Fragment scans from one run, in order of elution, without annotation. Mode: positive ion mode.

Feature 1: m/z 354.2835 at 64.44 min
m/z (Th)	Height [%]
103.0583	100
175.0932	68
309.2336	1
337.2470	34

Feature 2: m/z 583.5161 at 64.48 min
m/z (Th)	Height [%]
267.1274	70
285.1516	93
299.1566	15
327.3008	40
520.4642	21
523.3157	34
525.4130	32
538.4434	41
565.4700	100
566.6843	30

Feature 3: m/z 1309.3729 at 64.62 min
m/z (Th)	Height [%]
505.1006	21
949.2181	28
1024.1199	18
1094.0579	17
1179.0988	23
1236.1624	30
1261.3616	100
1274.7831	23
1275.5934	19
1292.0964	46

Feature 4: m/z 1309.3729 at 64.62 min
m/z (Th)	Height [%]
355.2761	16
430.0326	26
503.0489	36
1228.0851	18
1258.0096	25
1259.3359	100
1260.2352	68
1273.4860	16
1274.3221	23
1291.0868	35

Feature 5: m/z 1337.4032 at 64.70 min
m/z (Th)	Height [%]
281.0684	46
355.0898	100
356.0540	37
429.1419	72
430.1779	78
431.2240	44
445.1735	38
502.9686	69
504.3177	27
1275.3621	52

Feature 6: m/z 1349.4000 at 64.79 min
m/z (Th)	Height [%]
451.3643	32
756.8507	30
887.6422	54
913.1299	65
1165.0786	31
1173.5852	39
1210.6874	37
1305.2247	34
1314.1185	33
1331.1442	100

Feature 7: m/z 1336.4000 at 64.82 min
m/z (Th)	Height [%]
341.1336	22
355.1330	80
429.1071	100
445.2108	19
503.1548	58
1259.3239	34
1273.4141	38
1275.9855	17
1318.4731	25
1319.2495	34

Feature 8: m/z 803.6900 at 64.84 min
m/z (Th)	Height [%]
184.0152	100
185.0099	14
185.9846	4
661.7208	1
662.6855	18
759.5583	3
760.6946	4
784.7620	6
785.7402	17

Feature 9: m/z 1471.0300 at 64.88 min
m/z (Th)	Height [%]
847.4993	66
854.7479	58
870.5535	64
871.5859	64
873.6855	48
878.4564	60
880.6436	57
895.8489	43
897.4989	84
898.6279	100

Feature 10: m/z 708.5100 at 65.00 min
m/z (Th)	Height [%]
100.1118	1
184.0722	22
185.0760	5
186.0766	3
439.2008	7
495.2632	84
551.3253	100
607.3878	44
663.4503	8
690.6724	1

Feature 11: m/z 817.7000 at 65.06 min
m/z (Th)	Height [%]
184.0217	100
185.0263	19
186.0259	4
798.7721	9
799.7588	16

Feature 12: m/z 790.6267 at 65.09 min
m/z (Th)	Height [%]
183.9661	100
184.9094	8
605.5659	74
606.4198	2
649.5435	15
666.7334	6
745.7847	2
747.5604	5
771.7462	3
772.7046	6

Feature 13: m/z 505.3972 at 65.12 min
m/z (Th)	Height [%]
281.0805	8
283.0741	11
417.2205	22
431.4265	12
445.4653	15
459.5063	12
460.3761	35
462.3741	10
487.4377	100
488.4712	18

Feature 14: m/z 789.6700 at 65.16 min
m/z (Th)	Height [%]
183.9879	100
184.9815	12
186.0600	2
603.5369	2
604.5925	8
647.6858	1
648.6613	12
729.7162	1
770.7310	3
771.7253	10

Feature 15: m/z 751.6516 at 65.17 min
m/z (Th)	Height [%]
146.9809	32
164.0073	5
184.0721	100
185.0759	34
186.0760	23
388.2877	5
580.3561	21
627.5848	61
691.5095	5
706.4972	19

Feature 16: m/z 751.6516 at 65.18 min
m/z (Th)	Height [%]
364.2282	13
365.2153	13
388.3384	9
390.2500	12
391.2815	14
608.6970	9
627.6433	100
649.6888	10
706.5692	53
733.6256	28

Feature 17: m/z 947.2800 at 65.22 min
m/z (Th)	Height [%]
811.7737	23
819.6869	32
820.7153	43
836.7402	27
884.0272	100
887.3381	33
888.3589	28
901.8539	31
929.0264	85
929.9480	59

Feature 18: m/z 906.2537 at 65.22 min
m/z (Th)	Height [%]
149.0442	49
221.0833	62
225.0418	42
239.0938	32
281.0500	40
285.0084	34
299.0605	50
341.0165	57
355.0684	100
359.0271	84

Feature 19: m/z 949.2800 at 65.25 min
m/z (Th)	Height [%]
837.7390	33
838.8484	50
864.7517	100
886.0110	22
888.8480	27
889.7333	26
890.6965	26
891.7816	24
930.9722	27
931.8695	73

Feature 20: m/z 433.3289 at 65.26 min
m/z (Th)	Height [%]
85.0793	32
127.0569	60
141.0534	61
275.0604	100
289.0546	91
293.1158	25
307.1165	25
320.9008	39
322.9236	30
415.3676	20

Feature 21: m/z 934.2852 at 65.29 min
m/z (Th)	Height [%]
275.2379	24
429.1490	32
632.5334	34
633.5723	63
870.9414	100
871.7876	72
874.7710	24
888.5967	50
916.0111	98
916.9753	28

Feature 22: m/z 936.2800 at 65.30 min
m/z (Th)	Height [%]
306.0128	38
634.6893	17
638.0573	15
684.2732	20
841.6252	14
876.6412	19
891.0751	17
917.9100	45
918.9147	100
920.1985	18

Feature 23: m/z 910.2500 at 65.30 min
m/z (Th)	Height [%]
149.0443	93
221.0834	91
225.0418	60
343.0141	53
355.0687	72
356.0693	58
357.0663	100
359.0286	58
360.0277	51
361.0245	82

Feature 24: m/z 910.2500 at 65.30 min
m/z (Th)	Height [%]
342.9655	27
355.0279	26
356.0297	30
357.0496	47
429.0623	39
430.0703	48
431.0819	100
432.0802	48
433.0618	32
893.0637	19

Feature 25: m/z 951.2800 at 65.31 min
m/z (Th)	Height [%]
552.0208	20
693.4774	21
850.5537	19
863.0242	28
887.8936	25
891.6232	22
892.8029	28
894.8213	22
933.0521	68
933.9080	100

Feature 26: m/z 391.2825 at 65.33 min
m/z (Th)	Height [%]
113.0521	32
148.8919	94
166.9384	23
233.0400	3
260.9515	20
279.0836	100
279.8241	2
333.2960	2
373.2816	9
374.2357	2

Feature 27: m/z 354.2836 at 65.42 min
m/z (Th)	Height [%]
103.0582	100
175.0114	71
266.9377	2
309.1980	2
335.1416	1
336.3633	8
337.1836	33

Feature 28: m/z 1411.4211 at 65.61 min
m/z (Th)	Height [%]
973.8606	20
981.7012	67
1299.4773	99
1351.5339	79
1393.8591	100

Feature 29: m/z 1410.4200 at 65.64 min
m/z (Th)	Height [%]
452.2122	62
1023.9766	29
1180.3036	52
1236.1730	35
1238.3363	86
1330.8947	41
1350.3716	100
1369.6609	45
1375.2266	71
1392.4471	95

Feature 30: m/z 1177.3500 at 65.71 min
m/z (Th)	Height [%]
163.0596	6
223.0622	8
225.0426	2
237.0780	100
238.0785	34
239.0745	21
240.0755	3
299.0612	3
311.0970	4
312.1002	3

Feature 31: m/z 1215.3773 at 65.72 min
m/z (Th)	Height [%]
545.5247	60
683.1772	55
781.9834	51
838.0640	50
1043.2307	82
1116.5991	73
1139.0931	52
1156.0582	58
1172.0776	56
1199.2291	100

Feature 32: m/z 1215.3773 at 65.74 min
m/z (Th)	Height [%]
840.5341	23
899.1923	20
1025.7794	21
1115.1652	22
1155.2855	100
1156.5519	20
1167.1056	28
1183.1768	19
1197.1078	95
1197.8574	33

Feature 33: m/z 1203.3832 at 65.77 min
m/z (Th)	Height [%]
428.2437	30
944.1141	58
1020.9517	34
1103.9922	35
1110.1299	28
1125.4236	26
1127.4373	100
1132.3192	68
1144.6393	37
1186.0774	67

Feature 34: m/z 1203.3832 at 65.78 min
m/z (Th)	Height [%]
839.8372	49
973.8260	42
1125.8345	75
1126.4470	100
1140.2311	56
1144.3964	46
1160.3993	56
1167.2548	41
1185.1521	71
1186.1844	72

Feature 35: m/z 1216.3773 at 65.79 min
m/z (Th)	Height [%]
568.5143	73
922.6333	91
943.5948	46
1031.7418	48
1098.1886	77
1118.9955	66
1157.9733	46
1184.0222	47
1200.0874	100
1201.2726	53

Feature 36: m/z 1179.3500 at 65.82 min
m/z (Th)	Height [%]
163.0599	10
223.0623	6
224.0636	4
225.0577	4
237.0781	100
238.0788	52
239.0746	41
240.0765	10
311.0975	5
1157.6140	4

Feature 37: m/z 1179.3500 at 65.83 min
m/z (Th)	Height [%]
832.2766	1
905.3196	1
906.3523	3
907.3428	2
908.3439	4
1128.7694	7
1129.7181	18
1130.3630	100
1161.2067	2
1162.1312	2

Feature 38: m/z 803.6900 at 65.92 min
m/z (Th)	Height [%]
184.0647	100
185.0287	12
186.0749	5
662.6896	34
743.6860	3
759.6365	3
760.6093	8
784.8500	9
785.7882	22
786.7102	2

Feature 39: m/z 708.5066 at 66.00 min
m/z (Th)	Height [%]
100.1116	1
184.0723	18
185.0760	5
186.0763	2
439.2004	5
495.2634	70
551.3255	100
607.3880	54
663.4494	13

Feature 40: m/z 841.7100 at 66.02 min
m/z (Th)	Height [%]
184.0231	60
655.7462	6
656.6312	52
678.7854	6
756.6327	15
780.6677	17
781.6967	100
782.7037	29
823.8086	24
824.8065	11

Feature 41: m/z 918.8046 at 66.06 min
m/z (Th)	Height [%]
575.5693	57
577.5027	32
591.5441	60
617.5199	79
619.6448	41
756.6683	32
855.8083	22
873.9222	42
900.7588	54
918.8051	100

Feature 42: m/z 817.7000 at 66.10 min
m/z (Th)	Height [%]
184.0578	100
185.0164	21
186.0381	5
798.7361	12
799.7734	20
817.6974	61

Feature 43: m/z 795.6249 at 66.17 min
m/z (Th)	Height [%]
196.9927	100
543.4833	12
585.6166	12
599.6641	26
611.5844	13
671.5714	12
713.5667	20
763.6149	42
764.6503	19
777.6857	46

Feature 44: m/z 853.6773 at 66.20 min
m/z (Th)	Height [%]
184.0448	8
670.7565	6
711.7775	5
712.6947	96
793.6987	4
794.6605	100
795.8663	4
810.7593	31
835.8978	12
836.8431	4

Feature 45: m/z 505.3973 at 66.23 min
m/z (Th)	Height [%]
263.1564	12
281.1013	23
282.0377	12
283.0683	23
417.2350	13
445.2735	14
460.3859	33
486.7157	10
487.4076	100
488.3813	26

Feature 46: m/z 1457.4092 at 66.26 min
m/z (Th)	Height [%]
852.5322	21
879.2692	20
897.8308	18
993.1259	20
1097.0161	16
1099.1246	15
1179.3944	41
1268.2510	30
1398.8376	21
1439.2909	100

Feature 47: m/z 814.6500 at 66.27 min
m/z (Th)	Height [%]
183.9753	100
184.9984	10
493.4509	4
575.6073	6
629.6345	18
673.6331	5
754.6663	4
795.7583	9
796.7906	22
797.6641	12

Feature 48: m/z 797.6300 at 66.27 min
m/z (Th)	Height [%]
95.0854	3
109.1006	5
184.0723	99
196.0716	4
197.0797	85
198.0830	30
199.0842	4
264.2668	8
614.6193	3
797.6312	100

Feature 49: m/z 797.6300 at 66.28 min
m/z (Th)	Height [%]
183.9764	32
197.0147	100
198.0070	36
614.6973	19
656.5803	38
715.6763	19
737.6104	20
738.6342	74
765.6628	43
779.7190	34

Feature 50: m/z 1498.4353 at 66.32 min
m/z (Th)	Height [%]
602.5986	23
829.4553	24
857.5754	21
879.5751	63
897.5238	100
899.5115	68
916.2069	28
1241.9479	20
1251.8595	20
1480.0902	22

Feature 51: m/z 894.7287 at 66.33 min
m/z (Th)	Height [%]
100.1116	15
124.9987	4
184.0721	100
185.0758	1
207.9967	1
226.1078	1
274.2155	1
319.2222	2
626.5753	1
894.7219	11

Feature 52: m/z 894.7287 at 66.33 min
m/z (Th)	Height [%]
184.0457	56
577.5342	100
592.5744	44
593.6027	58
613.6499	49
639.5642	67
709.6697	64
809.7065	59
836.6694	51
876.9620	72

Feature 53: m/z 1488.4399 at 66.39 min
m/z (Th)	Height [%]
349.3449	19
587.5174	69
591.4541	49
745.5388	44
770.0571	23
893.9642	43
899.6188	31
911.7904	100
921.7958	26
1432.3718	28

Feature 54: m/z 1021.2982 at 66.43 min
m/z (Th)	Height [%]
837.9164	22
838.8450	27
839.8842	27
942.2417	18
945.5382	20
961.0510	20
961.7875	18
963.9572	30
1002.9316	100
1003.9629	94

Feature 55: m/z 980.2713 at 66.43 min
m/z (Th)	Height [%]
149.0441	100
221.0829	92
225.0416	69
281.0497	85
299.0600	100
341.0161	59
355.0678	88
356.0685	48
359.0271	90
415.0334	48

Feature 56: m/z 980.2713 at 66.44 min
m/z (Th)	Height [%]
149.0441	84
221.0832	80
225.0418	64
239.0936	39
281.0498	76
299.0604	100
341.0164	64
355.0681	93
359.0269	98
415.0351	49

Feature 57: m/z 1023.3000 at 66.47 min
m/z (Th)	Height [%]
837.8936	46
853.1115	17
861.6497	15
920.4249	16
963.2100	26
964.0392	17
980.0941	15
987.9835	22
1004.8724	74
1005.9988	100

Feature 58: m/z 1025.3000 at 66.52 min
m/z (Th)	Height [%]
838.6948	40
864.9742	26
934.8672	34
940.8135	37
963.1372	32
964.2097	44
966.0256	41
968.0454	33
1007.0579	100
1007.8346	71

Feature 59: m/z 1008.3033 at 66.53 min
m/z (Th)	Height [%]
429.1536	8
631.5638	11
839.9785	8
923.7457	18
933.6470	8
947.7883	16
949.6362	16
976.8864	12
989.9624	100
991.0267	49

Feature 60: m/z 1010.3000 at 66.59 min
m/z (Th)	Height [%]
822.6566	20
949.5083	27
950.8933	40
952.0803	27
953.1544	15
967.1378	18
980.8960	17
992.0295	100
993.0613	62
993.9860	26

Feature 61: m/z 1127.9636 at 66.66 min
m/z (Th)	Height [%]
355.1105	11
838.9475	10
839.8246	10
882.6484	11
923.7451	11
1043.0347	12
1068.0613	32
1092.2539	14
1110.0796	100
1111.0985	30

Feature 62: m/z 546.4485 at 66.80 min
m/z (Th)	Height [%]
447.3862	100
483.4563	5
486.4753	4
501.4231	5
502.4855	4
511.3663	5
527.6378	13
528.5196	34
529.4356	45
537.8610	3

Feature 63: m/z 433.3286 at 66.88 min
m/z (Th)	Height [%]
127.0546	52
141.0673	56
148.9420	16
275.0655	100
289.0881	86
293.1661	26
307.2181	23
320.8893	32
322.8856	24
415.3145	18

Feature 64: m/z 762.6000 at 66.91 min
m/z (Th)	Height [%]
184.0204	100
185.0320	4
577.6509	11
607.5103	2
621.6342	5
663.4263	30
664.2180	2
717.8174	2
743.9080	2
744.7294	4

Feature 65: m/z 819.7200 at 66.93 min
m/z (Th)	Height [%]
184.0318	100
185.0108	26
186.0297	13
521.5280	15
522.5408	9
601.5826	8
602.6455	9
800.8282	12
801.7729	32
802.7550	52

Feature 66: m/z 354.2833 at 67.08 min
m/z (Th)	Height [%]
103.0967	100
175.0704	76
175.8554	1
309.1202	2
335.1506	2
336.3794	8
337.2370	32

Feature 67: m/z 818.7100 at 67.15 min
m/z (Th)	Height [%]
184.0149	100
185.0146	18
185.9988	6
521.4695	4
522.6048	3
573.6128	3
601.6216	3
799.8325	9
800.7694	20
801.7505	20

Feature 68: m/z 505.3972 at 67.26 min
m/z (Th)	Height [%]
281.0859	11
282.0560	7
319.2446	7
443.4603	7
445.4545	16
459.3084	11
460.2889	30
486.5245	7
487.4346	100
488.3814	13

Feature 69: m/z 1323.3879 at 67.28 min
m/z (Th)	Height [%]
223.0612	12
237.0778	100
238.0783	24
332.0367	8
748.7343	8
762.1695	8
816.7492	8
1157.5674	16
1184.3328	11
1209.1018	7

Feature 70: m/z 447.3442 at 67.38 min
m/z (Th)	Height [%]
83.1101	2
99.1208	14
141.0585	65
149.0368	6
167.0244	1
289.1231	100
289.9749	1
307.1811	32
431.2697	2

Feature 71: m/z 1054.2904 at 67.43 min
m/z (Th)	Height [%]
149.0440	75
221.0831	96
225.0418	55
239.0936	35
281.0492	60
285.0081	40
299.0602	76
355.0679	100
356.0686	50
359.0270	68

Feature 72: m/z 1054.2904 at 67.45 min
m/z (Th)	Height [%]
149.0441	58
221.0832	70
225.0416	48
239.0937	34
281.0498	54
285.0082	38
299.0603	69
341.0160	37
355.0681	100
359.0267	57

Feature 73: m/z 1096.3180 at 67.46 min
m/z (Th)	Height [%]
754.8783	25
841.3865	23
1029.0193	25
1037.7720	84
1038.4008	21
1046.0677	25
1052.2561	26
1061.1060	40
1079.1794	100
1080.0841	50

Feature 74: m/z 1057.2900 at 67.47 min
m/z (Th)	Height [%]
149.0441	100
221.0831	67
225.0414	58
239.0934	40
281.0497	41
285.0078	49
299.0601	55
300.0603	32
355.0674	22
359.0267	33

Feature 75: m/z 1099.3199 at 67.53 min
m/z (Th)	Height [%]
827.7328	35
837.9423	27
969.5992	28
1039.1747	54
1040.0272	49
1041.8767	29
1045.9767	43
1053.1244	24
1081.1802	80
1081.9150	100

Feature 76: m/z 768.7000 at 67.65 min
m/z (Th)	Height [%]
468.4354	45
469.4480	42
494.4870	85
495.4731	100
496.4738	43
522.5070	77
523.4962	94
551.5488	58
578.5973	48
579.5409	78

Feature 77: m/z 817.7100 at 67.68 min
m/z (Th)	Height [%]
184.0419	100
185.0150	14
185.9718	3
495.4769	7
496.4825	9
549.5474	5
550.5562	9
798.7540	9
799.7854	18
800.7877	10

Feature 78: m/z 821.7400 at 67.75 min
m/z (Th)	Height [%]
521.5365	18
547.5386	20
548.5480	55
549.5526	100
550.5483	63
576.5996	18
577.6022	18
762.6895	25
803.8311	31
804.8247	48

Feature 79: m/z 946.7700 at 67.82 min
m/z (Th)	Height [%]
599.5649	14
600.5509	46
601.5508	44
617.5170	10
623.5559	10
624.5430	32
625.5518	35
648.5796	11
649.5278	17
929.7585	100

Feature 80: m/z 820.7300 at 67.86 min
m/z (Th)	Height [%]
521.5352	39
522.5544	48
523.5593	39
547.5663	44
548.5372	98
549.5352	88
574.5665	56
575.5438	62
802.8065	33
803.7593	100

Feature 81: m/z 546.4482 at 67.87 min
m/z (Th)	Height [%]
319.3297	5
447.2861	100
465.2996	4
483.3518	5
488.4307	5
490.4642	6
511.1905	4
527.6343	7
528.5197	24
529.3803	36

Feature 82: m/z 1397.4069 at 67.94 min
m/z (Th)	Height [%]
371.0034	8
609.1995	10
837.7723	9
913.8611	6
1052.5236	5
1197.8044	15
1268.1316	7
1338.5118	11
1349.4489	100
1380.9918	8

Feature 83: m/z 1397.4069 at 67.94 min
m/z (Th)	Height [%]
624.3737	12
838.8466	6
1015.2955	10
1114.9865	12
1223.3342	10
1228.2494	11
1337.2543	16
1348.4290	100
1361.5490	14
1379.5491	21

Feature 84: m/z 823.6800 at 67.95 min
m/z (Th)	Height [%]
541.4998	42
543.4806	77
567.5135	20
569.4990	100
570.4772	18
595.5397	82
596.5228	17
597.5359	25
623.5645	43
764.6804	26

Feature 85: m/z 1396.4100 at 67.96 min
m/z (Th)	Height [%]
619.7925	19
1164.1860	25
1268.1937	20
1273.2058	21
1336.2924	21
1337.5223	22
1346.9205	26
1347.6415	100
1353.0394	36
1360.9042	23

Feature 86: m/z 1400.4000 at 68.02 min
m/z (Th)	Height [%]
713.6680	28
962.1726	16
1015.9832	10
1205.1848	17
1257.7845	10
1337.8035	11
1350.4340	24
1351.4393	100
1356.3131	21
1382.5547	22

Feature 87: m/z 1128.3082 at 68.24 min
m/z (Th)	Height [%]
149.0441	70
221.0831	79
225.0417	61
239.0935	38
281.0498	50
285.0082	35
299.0602	72
341.0162	43
355.0680	100
359.0269	74

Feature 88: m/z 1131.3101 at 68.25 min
m/z (Th)	Height [%]
149.0442	100
221.0834	88
225.0416	64
239.0941	43
281.0501	62
299.0602	72
355.0688	76
356.0689	61
357.0662	45
359.0268	60

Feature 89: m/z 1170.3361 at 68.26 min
m/z (Th)	Height [%]
784.9874	27
836.8773	25
914.9790	27
919.5577	28
1005.0494	28
1050.2045	27
1082.8092	32
1126.2566	50
1153.2523	72
1154.1704	100

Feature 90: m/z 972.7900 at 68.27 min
m/z (Th)	Height [%]
624.5790	12
625.6090	33
626.5803	68
627.5762	67
649.5575	11
650.6041	21
651.6204	26
698.5997	7
699.5651	10
955.8302	100

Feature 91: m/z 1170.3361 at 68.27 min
m/z (Th)	Height [%]
399.2402	21
893.9874	19
910.9290	18
1111.9768	39
1114.1621	19
1125.1953	45
1134.9811	37
1135.8895	23
1152.1908	100
1153.1382	77

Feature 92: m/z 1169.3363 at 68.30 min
m/z (Th)	Height [%]
767.7509	21
898.2823	31
939.4570	19
969.1378	22
1109.1938	50
1110.5697	23
1125.3214	38
1133.1938	18
1151.0258	70
1152.1562	100

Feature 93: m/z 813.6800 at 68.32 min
m/z (Th)	Height [%]
184.0448	100
530.6698	5
531.6829	2
556.6207	2
627.5500	2
628.6106	22
753.6082	7
754.7883	3
794.9445	3
795.7794	27

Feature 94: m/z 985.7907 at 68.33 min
m/z (Th)	Height [%]
651.7780	14
823.8345	26
839.8020	34
900.7589	29
925.8752	81
927.7698	21
949.9529	12
967.2162	29
968.1415	100
969.0302	46

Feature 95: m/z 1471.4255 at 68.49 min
m/z (Th)	Height [%]
698.4291	15
843.5579	17
873.5859	80
876.4855	15
1085.8541	18
1201.3086	25
1422.7117	11
1423.5873	100
1441.3158	33
1441.9752	26

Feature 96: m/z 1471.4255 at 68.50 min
m/z (Th)	Height [%]
624.5361	10
744.5896	17
818.7985	17
870.5146	9
873.8727	17
1031.1614	11
1200.3392	39
1285.6326	10
1422.2089	100
1422.8182	81

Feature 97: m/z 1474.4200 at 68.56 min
m/z (Th)	Height [%]
576.7831	30
599.4578	34
873.4010	86
874.6592	31
875.5616	100
899.8440	28
1201.4108	25
1412.3662	34
1414.4266	23
1425.5829	78

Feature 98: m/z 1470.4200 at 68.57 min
m/z (Th)	Height [%]
851.5731	9
871.5907	15
895.5448	8
1125.4198	10
1267.9066	8
1335.9830	11
1421.5343	48
1452.5944	8
1453.3027	10
1470.4041	100

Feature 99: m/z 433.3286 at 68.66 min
m/z (Th)	Height [%]
85.0893	32
127.0544	56
141.0477	60
148.9494	20
275.0423	97
289.0651	100
293.0910	28
307.1731	28
320.9229	33
322.8753	20

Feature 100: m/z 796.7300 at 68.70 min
m/z (Th)	Height [%]
496.4930	29
497.4725	28
522.5046	63
523.5090	77
524.5140	39
525.4892	40
549.5356	23
550.5126	77
551.5054	100
579.5442	24

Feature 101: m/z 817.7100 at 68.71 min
m/z (Th)	Height [%]
183.9881	100
184.9708	14
185.9687	3
757.4944	2
798.7421	11
799.7423	18

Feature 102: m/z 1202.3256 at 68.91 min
m/z (Th)	Height [%]
149.0441	82
221.0832	100
225.0417	74
239.0937	44
281.0498	70
285.0083	43
299.0602	88
341.0162	55
355.0680	90
359.0269	81

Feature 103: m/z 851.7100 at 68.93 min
m/z (Th)	Height [%]
547.6449	7
549.5786	7
569.5412	65
571.5563	55
573.5659	5
575.6147	11
595.5424	48
597.5793	100
623.6125	43
625.5979	4

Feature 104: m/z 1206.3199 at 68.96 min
m/z (Th)	Height [%]
281.0515	45
355.1793	62
356.1348	40
429.1111	85
430.1867	81
431.1608	100
432.1984	39
503.3038	37
504.1568	47
505.1573	44

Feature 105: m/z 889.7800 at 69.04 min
m/z (Th)	Height [%]
576.5929	14
589.5435	18
590.5133	35
592.5121	15
616.5028	12
617.5365	14
618.5363	34
854.8051	33
871.9617	20
872.7843	100

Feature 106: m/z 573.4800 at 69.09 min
m/z (Th)	Height [%]
135.0828	17
237.2331	57
245.2284	29
263.2408	67
311.2541	39
319.2627	100
337.3091	39
481.4708	19
499.5017	54
517.4891	56

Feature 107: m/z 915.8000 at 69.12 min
m/z (Th)	Height [%]
601.6340	7
604.6337	6
615.6135	10
616.5356	14
618.6295	5
855.8750	10
879.7698	4
880.9009	12
897.9181	18
898.8081	100

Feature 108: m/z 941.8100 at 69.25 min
m/z (Th)	Height [%]
613.4425	11
659.6426	10
685.7930	11
881.8923	25
882.7443	12
883.9631	12
896.0967	11
905.7169	11
924.0493	100
924.9064	19

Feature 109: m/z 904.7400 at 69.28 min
m/z (Th)	Height [%]
599.5977	4
600.6339	2
601.6342	7
602.6447	3
621.6129	66
622.6146	26
623.5964	100
624.5638	38
625.5433	5
647.6216	3

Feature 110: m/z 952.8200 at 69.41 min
m/z (Th)	Height [%]
603.6685	16
604.6389	22
605.6987	53
606.6061	65
607.6628	47
625.6323	20
652.6393	17
653.5997	20
934.9220	22
935.9099	100

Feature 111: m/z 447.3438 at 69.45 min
m/z (Th)	Height [%]
83.0883	1
99.1050	17
141.0536	77
148.9232	7
289.1379	100
307.1535	35
429.2873	1
431.1897	1

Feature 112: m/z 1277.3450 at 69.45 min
m/z (Th)	Height [%]
281.0302	41
341.0512	34
355.1107	100
356.1010	32
357.1506	27
429.1658	83
430.1909	40
503.1649	40
504.1493	31
505.1751	29

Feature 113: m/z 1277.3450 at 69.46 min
m/z (Th)	Height [%]
281.0125	37
282.0465	26
341.0240	41
355.0663	100
356.0663	55
429.1132	72
430.1671	51
503.0817	62
504.1527	35
1244.3179	24

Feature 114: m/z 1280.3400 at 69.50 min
m/z (Th)	Height [%]
342.9911	42
355.0928	100
355.9989	79
357.1104	45
358.1272	43
429.1624	94
430.1273	94
431.1292	84
504.2224	53
505.0905	75

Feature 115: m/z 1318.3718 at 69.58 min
m/z (Th)	Height [%]
902.6610	40
1007.5984	28
1125.9091	29
1137.9175	47
1151.2550	40
1157.2412	47
1197.0614	60
1206.1492	48
1218.7582	35
1301.3942	100

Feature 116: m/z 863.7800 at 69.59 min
m/z (Th)	Height [%]
563.5231	40
564.5334	44
565.5554	41
566.5204	32
577.5463	37
578.5455	39
589.5497	39
590.5615	39
603.5861	29
846.8103	100

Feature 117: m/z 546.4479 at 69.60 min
m/z (Th)	Height [%]
446.2173	4
447.3897	100
483.3399	4
486.4235	5
487.3552	3
488.4461	4
511.4212	4
527.5975	11
528.5195	30
529.5173	50

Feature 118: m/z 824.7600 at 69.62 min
m/z (Th)	Height [%]
524.5510	42
525.5409	31
549.5768	34
550.5820	100
551.5735	100
552.5689	26
553.5327	22
578.5754	53
579.5821	53
807.8229	17

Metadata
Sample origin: Mus musculus
Acquired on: LTQ Orbitrap Velos
Preparation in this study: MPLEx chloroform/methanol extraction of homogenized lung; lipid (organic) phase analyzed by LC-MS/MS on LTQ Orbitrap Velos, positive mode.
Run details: method: lipidomics LC-MS/MS positive mode, LTQ Orbitrap Velos; material: lung; time: 4 days
Title: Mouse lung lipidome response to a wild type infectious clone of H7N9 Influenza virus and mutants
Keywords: omics, lipidomics, H7N9
